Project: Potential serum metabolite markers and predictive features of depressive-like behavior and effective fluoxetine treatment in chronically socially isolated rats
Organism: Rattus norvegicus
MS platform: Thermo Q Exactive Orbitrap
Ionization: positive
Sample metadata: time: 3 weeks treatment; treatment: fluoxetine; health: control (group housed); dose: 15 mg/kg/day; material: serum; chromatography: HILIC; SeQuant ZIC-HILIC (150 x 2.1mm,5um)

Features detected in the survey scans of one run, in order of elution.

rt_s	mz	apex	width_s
168	173.0846	1.6e5	16
168	150.0542	1.1e5	26
168	390.3355	9.9e4	10
168	87.0551	9.2e4	10
168	368.3512	9.2e4	10
168	281.1049	5.1e4	13
168	75.0996	2.8e4	33
171	195.1124	1.4e6	10
171	414.1301	9.8e5	13
171	208.0964	5.3e5	16
171	146.0597	4.9e5	10
171	90.0548	4.9e5	26
171	276.1255	4.6e5	10
171	176.0914	3.7e5	16
171	226.1279	3.5e5	10
171	213.1229	3.4e5	13
171	168.0651	2.6e5	10
171	204.0862	2.3e5	16
171	513.2977	2.3e5	10
171	154.0858	2.0e5	13
171	170.1171	2.0e5	16
171	182.9848	9.2e4	43
171	174.0758	8.5e4	16
171	250.1277	8.0e4	26
171	267.1334	6.1e4	10
171	171.1376	5.7e4	26
171	138.0545	5.0e4	10
175	130.0496	1.7e6	16
175	166.0493	1.5e6	13
175	148.0753	8.2e5	13
175	83.0627	6.5e5	39
175	466.3148	4.1e5	13
175	148.0389	3.8e5	10
175	171.0761	2.7e5	16
175	175.1073	2.1e5	10
175	177.0542	2.1e5	13
175	273.1436	2.1e5	10
175	199.1072	1.8e5	13
175	292.0477	1.5e5	10
175	70.0651	1.1e5	13
